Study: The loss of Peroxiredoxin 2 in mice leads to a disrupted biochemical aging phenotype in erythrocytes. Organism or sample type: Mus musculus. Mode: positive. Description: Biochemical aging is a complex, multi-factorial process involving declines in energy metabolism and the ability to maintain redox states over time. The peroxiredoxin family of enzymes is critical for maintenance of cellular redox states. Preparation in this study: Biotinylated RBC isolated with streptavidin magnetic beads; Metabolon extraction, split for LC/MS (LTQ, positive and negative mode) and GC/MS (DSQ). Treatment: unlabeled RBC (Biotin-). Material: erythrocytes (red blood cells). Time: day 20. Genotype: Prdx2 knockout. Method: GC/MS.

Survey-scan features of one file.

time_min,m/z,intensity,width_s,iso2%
13.60,147.1,4.0e5,7,-
14.14,206.5,4.0e5,5,-
14.36,206.3,4.0e5,5,-
14.71,374.4,1.6e6,1,5
14.72,333.4,1.8e6,1,-
14.72,359.4,1.5e6,1,-
14.72,373.4,1.1e6,1,-
14.72,125.2,1.1e6,2,-
14.72,76.1,1.0e6,2,-
14.72,151.2,8.7e5,2,-
14.72,150.1,8.5e5,1,-
14.72,334.4,7.5e5,1,-
14.72,332.4,7.4e5,1,-
14.72,261.3,6.8e5,2,13
14.72,113.1,6.3e5,2,-
14.72,166.2,5.7e5,1,-
14.72,358.4,5.6e5,2,-
14.72,164.2,5.4e5,2,-
14.72,139.2,5.1e5,2,-
14.72,152.2,4.7e5,2,-
14.72,464.4,4.4e5,1,6
14.72,112.2,4.4e5,2,-
14.72,167.2,4.3e5,2,-
14.72,99.1,3.7e5,2,-
14.72,220.3,3.5e5,2,-
14.72,153.2,3.4e5,2,-
14.72,192.3,3.4e5,3,-
14.72,104.2,3.3e5,1,-
14.72,72.3,1.3e6,1,-
14.72,124.1,6.8e5,2,-
14.72,218.3,4.5e5,2,-
14.72,138.2,4.0e5,2,-
14.72,126.1,3.7e5,2,-
14.72,98.1,3.2e5,2,-
14.72,178.2,3.1e5,2,-
14.73,219.3,1.1e6,2,-
14.73,165.2,6.9e5,2,-
14.73,260.3,5.8e5,2,-
14.73,221.2,5.3e5,2,-
14.73,126.3,4.6e5,3,-
